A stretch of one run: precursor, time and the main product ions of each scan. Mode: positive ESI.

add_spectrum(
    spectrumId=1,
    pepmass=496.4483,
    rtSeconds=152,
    mz=[283.174, 479.392, 133.086, 89.061, 177.111, 239.148, 195.122],
    y=[999, 295, 282, 176, 149, 39, 35]
)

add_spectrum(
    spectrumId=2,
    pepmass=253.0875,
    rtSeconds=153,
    mz=[195.036, 116.968, 59.063, 253.087, 134.978],
    y=[999, 740, 412, 112, 68]
)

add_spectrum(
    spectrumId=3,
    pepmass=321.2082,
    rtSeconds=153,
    mz=[321.207, 200.970, 260.968, 218.985, 219.992, 278.968, 238.993, 218.945, 217.020, 157.025, 303.177, 260.961, 240.993, 239.010, 71.953, 149.022, 147.016, 278.992, 59.062, 56.965, 56.970],
    y=[999, 138, 65, 54, 48, 41, 38, 36, 36, 30, 28, 26, 25, 25, 21, 20, 20, 14, 12, 12, 6]
)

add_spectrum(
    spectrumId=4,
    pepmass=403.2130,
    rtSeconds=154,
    mz=[343.202, 342.993, 236.935, 59.061],
    y=[999, 500, 415, 415]
)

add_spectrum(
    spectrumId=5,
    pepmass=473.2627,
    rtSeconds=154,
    mz=[195.035, 59.065, 279.111, 116.963, 438.237, 104.993, 237.084],
    y=[999, 983, 588, 218, 211, 155, 77]
)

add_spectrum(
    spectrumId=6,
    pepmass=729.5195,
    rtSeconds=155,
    mz=[729.514, 589.336, 59.063, 712.442, 669.338, 669.419, 583.152, 466.237, 438.103, 195.037, 669.227, 589.359],
    y=[999, 486, 166, 158, 154, 154, 107, 96, 93, 41, 38, 36]
)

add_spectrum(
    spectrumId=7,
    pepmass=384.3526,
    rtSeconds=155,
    mz=[59.062, 310.313, 69.074, 149.024, 247.251, 367.212, 255.148, 367.267, 129.068, 120.064, 367.375, 136.118],
    y=[999, 337, 191, 187, 180, 147, 122, 110, 87, 84, 73, 45]
)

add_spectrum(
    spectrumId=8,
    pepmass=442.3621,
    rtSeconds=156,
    mz=[322.216, 321.208, 324.190, 340.233, 327.287, 59.063, 339.213, 442.363, 425.297, 383.315, 85.030, 425.267, 71.085, 279.052],
    y=[999, 624, 342, 273, 267, 236, 156, 152, 131, 124, 117, 87, 71, 71]
)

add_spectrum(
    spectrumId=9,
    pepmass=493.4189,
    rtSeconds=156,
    mz=[493.419, 59.063, 476.296, 420.238, 364.169, 251.043, 313.206, 299.106, 363.168, 239.000, 457.343, 433.146, 307.114],
    y=[999, 258, 231, 161, 125, 95, 49, 28, 23, 18, 17, 17, 14]
)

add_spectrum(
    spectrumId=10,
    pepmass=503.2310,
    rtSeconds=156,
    mz=[377.090, 503.230, 321.026, 433.152, 147.019, 195.034, 175.019],
    y=[999, 622, 501, 341, 155, 60, 56]
)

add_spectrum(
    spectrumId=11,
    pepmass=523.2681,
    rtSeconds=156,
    mz=[523.266, 59.064, 450.116, 403.203, 223.146, 403.216],
    y=[999, 376, 196, 162, 103, 93]
)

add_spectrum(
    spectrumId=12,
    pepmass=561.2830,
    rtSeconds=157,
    mz=[561.282, 59.063, 455.157, 437.194],
    y=[999, 133, 89, 87]
)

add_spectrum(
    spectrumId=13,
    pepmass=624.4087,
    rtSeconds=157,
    mz=[624.400, 59.064, 133.084],
    y=[999, 449, 48]
)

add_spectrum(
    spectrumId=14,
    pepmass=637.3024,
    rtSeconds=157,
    mz=[637.300, 581.238, 525.177, 393.084, 337.022, 469.115],
    y=[999, 687, 226, 77, 72, 42]
)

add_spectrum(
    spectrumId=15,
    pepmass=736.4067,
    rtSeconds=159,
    mz=[736.403, 100.113, 706.267, 542.395, 637.299, 734.099, 621.450, 83.087, 714.256, 659.278],
    y=[999, 112, 18, 13, 12, 9, 8, 7, 7, 6]
)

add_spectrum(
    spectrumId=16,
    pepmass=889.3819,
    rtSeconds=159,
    mz=[253.089, 195.035, 695.351, 889.390, 59.063],
    y=[999, 320, 270, 180, 87]
)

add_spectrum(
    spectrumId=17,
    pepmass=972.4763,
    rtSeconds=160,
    mz=[637.301, 654.327, 581.239, 972.475],
    y=[999, 267, 172, 164]
)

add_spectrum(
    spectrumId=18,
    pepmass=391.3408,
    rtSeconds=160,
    mz=[195.122, 149.023, 391.336, 133.085, 89.061, 177.111, 251.049, 195.037, 116.962, 151.100, 251.036, 167.042, 167.034, 107.076, 196.040],
    y=[999, 625, 577, 457, 239, 170, 122, 72, 69, 63, 61, 50, 40, 40, 36]
)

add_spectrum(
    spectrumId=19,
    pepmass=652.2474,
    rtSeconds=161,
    mz=[635.281, 579.232, 637.307, 581.233, 643.326, 525.187, 635.322, 644.319],
    y=[999, 262, 125, 95, 75, 68, 62, 38]
)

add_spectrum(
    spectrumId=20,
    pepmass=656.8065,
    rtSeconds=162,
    mz=[639.306, 583.244, 637.300, 582.240, 527.180, 581.238, 526.177, 656.802, 638.302],
    y=[999, 423, 223, 115, 104, 79, 49, 41, 34]
)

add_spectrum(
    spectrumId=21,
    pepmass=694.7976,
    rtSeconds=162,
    mz=[579.530, 637.298, 694.798, 686.282, 656.270, 581.233, 677.382, 525.180, 665.273, 583.241, 582.257, 253.250, 503.369, 659.280, 637.350, 59.064, 337.012, 471.105, 393.093, 665.300],
    y=[999, 848, 519, 470, 402, 318, 220, 203, 128, 121, 91, 80, 79, 77, 63, 57, 51, 44, 40, 39]
)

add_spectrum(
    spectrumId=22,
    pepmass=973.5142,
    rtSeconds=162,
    mz=[637.299, 638.304, 654.326, 639.306, 655.329, 581.238, 582.241, 656.331, 525.172],
    y=[999, 754, 221, 185, 183, 170, 115, 49, 32]
)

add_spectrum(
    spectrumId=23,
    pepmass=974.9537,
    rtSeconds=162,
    mz=[637.299, 659.281, 974.953, 638.303, 581.238, 654.326, 639.309, 640.306, 655.328, 582.241, 966.438, 656.333],
    y=[999, 652, 500, 235, 169, 166, 154, 69, 51, 43, 36, 34]
)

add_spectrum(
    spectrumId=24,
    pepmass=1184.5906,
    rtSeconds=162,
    mz=[531.269, 1184.587, 548.295, 637.299, 397.196, 411.178],
    y=[999, 383, 106, 71, 58, 31]
)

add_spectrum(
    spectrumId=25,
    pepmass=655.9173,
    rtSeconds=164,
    mz=[638.304, 582.243, 526.181, 581.239, 639.309, 525.177, 637.301, 337.023, 583.244],
    y=[999, 516, 128, 94, 92, 45, 45, 36, 31]
)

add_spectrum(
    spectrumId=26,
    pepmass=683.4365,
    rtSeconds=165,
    mz=[683.432, 638.303, 219.174, 582.236, 554.280, 660.315, 498.221, 642.304, 163.112, 526.179, 637.299, 581.229, 353.262, 442.159, 623.351, 195.037, 681.205, 525.181, 581.253, 563.173, 484.243, 605.231, 532.261, 553.243, 336.115, 681.240, 681.266, 623.199, 623.491, 561.197, 338.030, 428.181, 681.152, 337.006],
    y=[999, 476, 459, 264, 235, 140, 134, 132, 106, 89, 86, 77, 68, 67, 52, 51, 42, 38, 31, 28, 26, 26, 26, 25, 22, 21, 21, 20, 20, 19, 18, 18, 17, 17]
)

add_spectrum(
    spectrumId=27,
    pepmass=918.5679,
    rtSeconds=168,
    mz=[637.301, 918.572, 581.237, 901.362, 531.269, 525.163, 388.400, 282.277, 856.525],
    y=[999, 517, 280, 100, 72, 65, 57, 49, 37]
)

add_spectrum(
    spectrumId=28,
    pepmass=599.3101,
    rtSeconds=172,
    mz=[531.276, 119.085, 69.047, 263.120, 434.917, 397.199, 133.066, 538.936],
    y=[999, 258, 151, 132, 68, 65, 47, 38]
)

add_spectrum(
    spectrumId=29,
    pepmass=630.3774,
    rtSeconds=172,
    mz=[630.375, 531.271, 119.086, 100.113, 397.192, 263.129, 307.115, 411.177, 133.066, 510.291, 510.273, 628.352],
    y=[999, 704, 154, 143, 119, 83, 57, 48, 40, 39, 30, 22]
)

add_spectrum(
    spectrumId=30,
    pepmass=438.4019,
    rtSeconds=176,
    mz=[239.148, 421.343, 133.088, 421.367, 89.063, 256.962, 59.065, 420.376, 438.403, 378.134, 151.097, 149.022, 60.065],
    y=[999, 418, 369, 269, 159, 146, 141, 138, 92, 79, 58, 57, 31]
)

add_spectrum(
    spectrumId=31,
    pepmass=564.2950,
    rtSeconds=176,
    mz=[504.274, 443.218, 564.294, 461.234, 522.284, 161.962],
    y=[999, 516, 451, 275, 89, 33]
)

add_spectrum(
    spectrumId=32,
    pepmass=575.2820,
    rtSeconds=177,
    mz=[433.155, 377.089, 335.177, 390.998, 480.042, 321.022, 59.066, 464.013, 450.906, 504.267, 400.966, 366.903, 341.019, 279.117, 223.060, 463.989, 195.032, 432.956, 513.205, 374.936],
    y=[999, 368, 347, 160, 158, 93, 83, 78, 77, 61, 54, 52, 50, 45, 40, 39, 38, 37, 36, 35]
)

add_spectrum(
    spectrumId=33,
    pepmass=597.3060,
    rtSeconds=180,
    mz=[597.305, 59.063, 455.130, 537.274, 580.164, 595.391],
    y=[999, 164, 15, 11, 9, 6]
)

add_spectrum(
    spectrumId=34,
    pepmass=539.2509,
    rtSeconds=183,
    mz=[539.248, 159.079, 357.061, 373.090, 213.009, 371.097, 374.974, 330.928, 107.049, 223.063, 483.180, 372.099, 478.960, 522.121, 418.939, 208.035, 195.037, 231.074, 266.999, 414.935, 131.089, 358.959, 342.014, 286.994, 283.055, 175.019, 431.077, 416.890, 144.055, 390.955, 380.938, 374.929, 274.982, 372.852, 355.070, 346.874],
    y=[999, 327, 289, 268, 130, 120, 118, 113, 107, 93, 78, 76, 74, 65, 61, 57, 49, 47, 46, 46, 45, 43, 42, 38, 38, 36, 35, 35, 34, 34, 33, 33, 33, 33, 32, 32]
)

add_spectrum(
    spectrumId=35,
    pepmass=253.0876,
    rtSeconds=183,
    mz=[195.036, 116.968, 59.064, 253.090, 134.980, 152.988],
    y=[999, 668, 319, 120, 53, 33]
)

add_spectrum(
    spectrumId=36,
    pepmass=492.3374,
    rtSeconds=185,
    mz=[492.341, 475.295, 363.172, 419.233, 307.109, 320.330, 338.338, 251.046, 418.301, 474.336, 457.323, 411.086, 431.995],
    y=[999, 431, 407, 234, 195, 148, 147, 80, 56, 56, 38, 34, 16]
)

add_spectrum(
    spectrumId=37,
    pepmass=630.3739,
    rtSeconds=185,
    mz=[630.374, 531.269, 100.114, 119.086, 496.170, 411.179, 263.126, 307.122, 235.149, 220.187, 518.987, 133.065, 397.184, 397.204],
    y=[999, 632, 143, 90, 62, 62, 58, 34, 32, 28, 28, 24, 21, 19]
)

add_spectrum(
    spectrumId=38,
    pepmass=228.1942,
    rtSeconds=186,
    mz=[228.194, 95.087, 193.156, 175.148, 211.169, 81.070, 67.056, 83.088, 109.103, 135.117, 147.118, 133.101, 55.056, 123.116, 97.104, 151.150, 79.055, 119.089, 137.096, 91.058, 123.080, 151.112, 211.103, 71.045, 55.064, 69.071, 107.086, 105.040, 105.068, 211.190, 210.179, 186.976, 57.075, 55.079, 149.131, 126.940],
    y=[999, 540, 494, 411, 377, 314, 181, 163, 155, 128, 112, 104, 93, 92, 88, 83, 81, 70, 62, 61, 55, 52, 52, 48, 39, 38, 37, 36, 36, 31, 31, 29, 27, 26, 26, 24]
)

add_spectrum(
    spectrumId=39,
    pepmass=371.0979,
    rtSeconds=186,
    mz=[355.070, 266.995, 371.101, 195.037, 116.972, 285.004, 281.055, 268.975, 59.065, 329.006, 268.987, 250.971, 325.318, 207.030, 268.954, 162.930, 147.060, 311.005, 134.984, 83.085, 73.048],
    y=[999, 541, 497, 423, 270, 267, 223, 171, 131, 115, 114, 100, 91, 91, 83, 65, 46, 45, 44, 35, 32]
)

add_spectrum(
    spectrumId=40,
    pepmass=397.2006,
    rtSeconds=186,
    mz=[397.205, 119.085, 256.960, 274.972, 256.974, 133.064, 216.948, 135.082, 336.946, 91.057],
    y=[999, 760, 620, 331, 297, 263, 204, 133, 105, 82]
)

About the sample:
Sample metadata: run type: pooled QC; method: positive ion mode
Data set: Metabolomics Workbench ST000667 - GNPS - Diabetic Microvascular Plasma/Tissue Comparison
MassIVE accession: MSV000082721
